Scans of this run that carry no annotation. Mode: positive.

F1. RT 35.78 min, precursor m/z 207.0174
strong (>30%): 149.012 167.023 181.002 185.033 193.002
medium (5-30%): 131.001 144.981 150.013 151.010 159.008 160.008 161.007 162.991 168.024 169.020 172.987 174.991 179.023 182.003 183.000 186.034 187.031 194.003 197.033 202.998
weak (<5%): 132.002 132.999 153.007 163.993 164.989 171.018 175.992 176.989 195.000 203.999 204.995

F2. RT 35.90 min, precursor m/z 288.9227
strong (>30%): 220.935
medium (5-30%): 146.979 176.989 190.967 195.000 208.979 213.012 221.939 222.995 226.990 231.021 232.023 241.006
weak (<5%): 164.990 222.945

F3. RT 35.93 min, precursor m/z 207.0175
strong (>30%): 149.012 167.023 181.002 185.033 193.002
medium (5-30%): 131.001 132.002 144.980 150.012 151.009 159.008 162.991 168.024 169.021 174.992 179.023 182.003 183.000 186.034 187.031 194.003 195.001 202.998
weak (<5%): 132.999 153.007 160.009 161.009 163.992 164.989 171.018 172.987 175.992 176.989 197.034 199.013 203.998

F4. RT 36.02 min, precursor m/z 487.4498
strong (>30%): 220.935 288.923 300.917 350.894
medium (5-30%): 158.965 226.953 282.906
weak (<5%): 200.953 216.923 221.939 272.946 301.921 351.898 487.451

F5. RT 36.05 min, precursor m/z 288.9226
strong (>30%): 220.936
medium (5-30%): 195.001 208.981 212.973 213.010 226.990 231.021 241.006
weak (<5%): 176.989 222.944 233.092

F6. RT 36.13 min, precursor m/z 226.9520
strong (>30%): 167.023 185.033 211.013 212.014 213.011
medium (5-30%): 131.002 149.012 150.012 151.010 159.008 162.991 168.024 169.021 174.991 179.024 181.002 183.005 186.034 187.031 193.002 194.004 195.000 196.997 197.033 202.997 215.044 216.045 217.042
weak (<5%): 158.965 176.990 182.003 198.995 203.998 204.996 215.008 225.028

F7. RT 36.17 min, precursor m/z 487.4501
strong (>30%): 220.935 300.917 350.894
medium (5-30%): 158.965 226.952 282.907 288.923
weak (<5%): 200.954 216.923 221.939 224.928 272.946 301.920 304.908 351.896

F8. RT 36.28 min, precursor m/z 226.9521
strong (>30%): 149.012 167.023 185.033 211.013 212.014 213.011
medium (5-30%): 131.001 150.013 151.009 158.965 159.008 162.992 168.024 169.021 174.991 179.023 181.002 183.005 186.034 187.031 193.002 194.003 195.000 196.998 197.034 202.998 215.044
weak (<5%): 160.008 161.005 175.992 197.998 198.035 204.995 215.007 216.045 217.042

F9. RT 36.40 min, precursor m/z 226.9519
strong (>30%): 167.023 185.033 211.012 212.014 213.010
medium (5-30%): 131.001 149.012 150.012 151.010 158.965 159.008 162.992 168.024 169.021 174.991 179.023 181.002 183.006 186.034 187.031 193.002 194.002 195.001 196.997 197.032 202.998 203.998 215.044
weak (<5%): 153.007 160.008 175.993 182.003 214.011 216.045 217.042 225.030

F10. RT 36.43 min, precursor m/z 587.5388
strong (>30%): 587.539
medium (5-30%): 288.923
weak (<5%): 158.965 220.935 226.952 262.924 272.945 300.916 318.934 350.894 418.881 480.852

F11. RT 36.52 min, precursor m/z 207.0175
strong (>30%): 149.012 167.023 181.002 185.033
medium (5-30%): 131.001 132.002 144.980 150.013 151.010 159.008 162.991 168.023 169.021 172.987 174.992 179.023 182.002 183.000 186.034 187.031 193.002 194.003 194.999 197.034 202.998
weak (<5%): 132.999 134.996 153.006 160.009 161.006 163.992 164.989 171.018 175.992 199.013 203.998

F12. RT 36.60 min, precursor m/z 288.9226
strong (>30%): 220.935
medium (5-30%): 152.946 164.989 176.990 183.001 195.001 208.982 213.011 218.986 221.938 222.943 224.942 226.990 231.023 237.079 241.007
weak (<5%): 201.012 227.988

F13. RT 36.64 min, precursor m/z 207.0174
strong (>30%): 149.012 167.023 181.002 185.033
medium (5-30%): 131.001 144.981 150.013 151.009 159.008 160.009 162.991 168.024 169.020 174.991 182.002 182.999 186.034 187.031 193.002 194.003 197.034 202.997
weak (<5%): 132.002 132.999 134.996 153.007 161.009 163.992 164.989 171.018 172.987 175.992 176.989 179.023 194.999 199.012

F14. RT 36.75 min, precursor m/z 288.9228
strong (>30%): 220.935
medium (5-30%): 146.979 152.948 164.990 183.001 190.968 195.000 208.979 213.011 226.989 231.022 241.006
weak (<5%): 176.938 222.944 223.132 245.001

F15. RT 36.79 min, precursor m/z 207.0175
strong (>30%): 149.012 167.023 181.002 185.033 193.002
medium (5-30%): 131.001 144.981 150.013 151.009 159.008 162.991 168.024 169.021 174.991 182.003 183.000 186.035 187.031 194.004 195.000 197.033 202.998
weak (<5%): 132.002 133.000 134.996 153.007 160.009 161.007 163.992 164.989 171.018 172.986 175.992 179.023 199.013 203.999

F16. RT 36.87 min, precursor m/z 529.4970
strong (>30%): 158.965 220.935 226.952 288.923
medium (5-30%): 120.987 289.927 300.917 324.895 350.894
weak (<5%): 183.007 198.957 221.939 227.956 256.962 274.918 290.925 292.917 356.911 362.926 418.881

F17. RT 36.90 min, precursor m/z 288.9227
strong (>30%): 220.935
medium (5-30%): 164.991 183.001 190.970 195.001 208.980 213.010 214.968 226.991 231.022 241.007
weak (<5%): 158.928 186.923

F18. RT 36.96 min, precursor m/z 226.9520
strong (>30%): 167.023 185.033 211.013 212.013 213.011
medium (5-30%): 131.001 149.012 150.013 151.010 158.965 159.008 162.992 168.024 169.020 174.992 179.023 181.002 182.002 183.005 186.033 187.031 193.002 194.003 195.000 197.033 202.997 215.044
weak (<5%): 160.008 161.010 175.993 196.998 204.995 215.009 216.045 217.043 225.029

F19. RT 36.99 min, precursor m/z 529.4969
strong (>30%): 158.965 220.935 226.952 288.923
medium (5-30%): 120.988 289.926 324.894 350.894
weak (<5%): 183.006 227.956 256.964 274.919 282.907 290.925 292.914 300.917 342.904 356.910 362.929 418.881 527.480

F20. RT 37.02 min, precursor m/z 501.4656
strong (>30%): 158.965 226.952
medium (5-30%): 183.007 220.935 288.923 342.970 374.935 501.467
weak (<5%): 159.968 227.956 300.916 312.964 324.961 350.894 392.945

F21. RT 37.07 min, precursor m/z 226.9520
strong (>30%): 149.012 167.023 185.033 211.013 212.014 213.011
medium (5-30%): 131.001 150.013 151.010 158.965 159.008 162.991 168.023 169.020 174.991 179.023 181.002 183.005 186.034 187.031 193.002 194.003 195.000 197.034 202.997 203.999 215.044 216.045
weak (<5%): 132.001 164.990 175.993 176.989 182.002 196.997 198.034 217.042

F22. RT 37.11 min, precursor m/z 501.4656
strong (>30%): 158.965 226.952
medium (5-30%): 159.968 183.007 220.936 227.955 288.923
weak (<5%): 160.969 228.957 300.918 301.212 312.965 324.959 342.971 350.893 374.936 392.945 501.465

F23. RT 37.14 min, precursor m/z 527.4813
strong (>30%): 158.965 220.936 226.952 288.923
medium (5-30%): 120.988 289.926 324.894 350.894 418.881 527.482
weak (<5%): 183.007 198.958 216.924 282.906 290.926 292.917 300.917 356.911

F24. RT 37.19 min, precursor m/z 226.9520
strong (>30%): 167.023 185.033 211.013 212.014 213.011
medium (5-30%): 131.001 149.012 150.013 151.010 158.965 159.008 162.991 168.024 169.020 174.992 179.023 181.002 183.005 186.034 187.032 193.002 194.003 195.001 197.033 202.998 215.044 216.045
weak (<5%): 153.006 164.989 175.993 176.989 181.019 182.003 196.997 217.043 225.029

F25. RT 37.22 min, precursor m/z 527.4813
strong (>30%): 158.965 220.935 288.923
medium (5-30%): 226.952 300.917 324.894 350.894 418.882 527.481
weak (<5%): 120.987 183.007 221.939 274.917 282.905 289.927 290.926 356.910

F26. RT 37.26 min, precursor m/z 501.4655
strong (>30%): 158.965 226.953
medium (5-30%): 183.007 220.935 288.923
weak (<5%): 159.968 227.956 228.956 300.916 312.965 320.933 324.959 342.969 350.892 374.935

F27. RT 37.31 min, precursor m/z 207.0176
strong (>30%): 149.012 167.023 181.002 185.033
medium (5-30%): 131.001 144.981 150.013 151.010 159.008 160.008 162.992 168.024 169.021 172.987 174.992 179.023 182.003 183.000 186.034 187.031 193.002 194.003 195.000 197.034 202.997
weak (<5%): 132.002 132.999 134.997 161.008 163.992 164.989 171.018 175.993 176.989 199.013 204.000

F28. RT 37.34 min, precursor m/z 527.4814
strong (>30%): 158.965 220.936 288.923
medium (5-30%): 226.953 324.894 350.894 418.882
weak (<5%): 120.987 262.924 289.927 290.925 300.917 342.905 356.911 527.482

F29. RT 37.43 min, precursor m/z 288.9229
strong (>30%): 220.936
medium (5-30%): 183.004 194.999 213.013 222.994 226.988 231.021 233.093 237.081 241.006 245.001
weak (<5%): 146.978 198.941 204.934 208.979 262.989

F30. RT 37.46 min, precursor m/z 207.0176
strong (>30%): 149.012 167.023 181.002 185.033 193.002
medium (5-30%): 131.001 144.981 150.013 151.009 159.008 162.992 168.024 169.020 172.987 174.991 179.023 182.003 183.000 186.034 187.032 194.003 195.001 197.033 202.997
weak (<5%): 132.002 132.999 134.996 153.007 160.008 161.007 163.992 164.989 171.018 176.990 199.013 203.999

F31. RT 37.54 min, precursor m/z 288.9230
strong (>30%): 220.936
medium (5-30%): 146.980 152.948 164.990 176.989 195.000 208.983 212.977 213.012 226.991 231.021 241.006

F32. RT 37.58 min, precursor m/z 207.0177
strong (>30%): 149.012 167.023 181.002 185.033 193.002
medium (5-30%): 131.001 150.013 151.009 159.008 160.008 162.992 164.990 168.024 169.020 172.987 174.992 179.023 182.002 183.000 186.035 187.031 194.003 195.000 197.034 202.998
weak (<5%): 132.002 132.999 134.996 144.981 153.007 161.006 163.992 171.018 175.992 199.013 203.999

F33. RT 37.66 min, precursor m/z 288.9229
strong (>30%): 220.935
medium (5-30%): 152.947 158.929 176.989 195.001 196.957 208.979 213.012 222.996 223.132 226.991 231.021 241.006
weak (<5%): 164.988 212.973 259.123

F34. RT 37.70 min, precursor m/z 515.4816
strong (>30%): 158.965 220.936 226.953 262.924 288.923 350.894
medium (5-30%): 120.987 135.003 179.030 183.007 194.936 200.953 246.947 272.945 282.906 300.917 302.930 312.965 324.895 330.912 334.915 352.909 392.882 459.250 515.483
weak (<5%): 146.983 204.959 250.944 266.913 278.894 289.926 322.900 340.867 370.918 398.900 418.879

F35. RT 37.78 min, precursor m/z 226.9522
strong (>30%): 167.023 185.033 211.013 212.014
medium (5-30%): 131.002 149.012 150.013 151.010 159.007 162.992 168.024 169.020 174.991 179.023 181.002 183.005 186.034 187.031 193.002 194.003 195.000 196.997 197.033 202.997 213.011 215.044 216.046 217.042
weak (<5%): 158.965 160.009 161.008 175.992 182.003 203.999 204.996 225.028

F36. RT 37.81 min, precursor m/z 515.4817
strong (>30%): 158.965 220.936 226.953 262.924 288.923 350.893
medium (5-30%): 120.987 135.003 183.006 194.936 200.953 204.958 250.942 272.945 282.907 284.922 300.917 302.933 312.965 324.894 330.913 352.909 392.882 459.250 515.483
weak (<5%): 216.924 246.946 262.988 278.894 308.917 322.898 342.904 398.902 418.883 430.876 460.868

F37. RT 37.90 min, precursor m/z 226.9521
strong (>30%): 149.012 167.023 185.033 193.002 211.013 212.014 213.011
medium (5-30%): 131.002 150.013 151.009 158.965 159.008 162.991 168.024 169.021 174.991 179.023 181.002 182.003 183.005 186.035 187.032 194.004 195.000 196.996 197.034 202.998 203.999 215.044 216.045 217.042
weak (<5%): 160.009 161.009 163.993 176.990 198.036

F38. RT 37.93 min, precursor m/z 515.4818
strong (>30%): 158.965 220.935 226.953 262.924 288.924 350.894
medium (5-30%): 120.988 135.003 183.007 184.074 194.936 200.953 204.957 246.946 272.946 282.907 289.927 300.917 312.965 324.895 330.912 334.917 352.911 392.882 459.251 515.483
weak (<5%): 216.924 278.895 284.924 286.936 302.930 322.899 370.917 398.899 418.883 430.875

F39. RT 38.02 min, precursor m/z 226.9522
strong (>30%): 149.012 167.023 185.033 211.013 212.014 213.011
medium (5-30%): 131.001 150.013 151.009 158.965 159.008 162.992 168.024 169.021 174.991 179.022 181.002 183.005 186.034 187.031 193.002 194.004 195.000 196.997 197.033 202.998 215.044 217.042
weak (<5%): 132.002 161.009 164.990 182.003 203.998 204.996 216.045 225.029

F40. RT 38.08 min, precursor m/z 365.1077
strong (>30%): 158.965 226.952 365.108
medium (5-30%): 183.007 202.981 203.054 214.919 232.929 250.940
weak (<5%): 158.928 159.969 164.921 185.043 220.936 227.957 253.020 297.068 303.042 339.222 342.968

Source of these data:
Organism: Nocardia
Mass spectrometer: maXis
Preparation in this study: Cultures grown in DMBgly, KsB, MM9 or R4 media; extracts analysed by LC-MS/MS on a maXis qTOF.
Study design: Paired omics dataset of Pseudomonas, Streptomyces and Nocardia strains grown in different media, with medium controls and blanks. Metabolites were profiled by LC-MS for molecular networking.
Strain: IFM0406
Project: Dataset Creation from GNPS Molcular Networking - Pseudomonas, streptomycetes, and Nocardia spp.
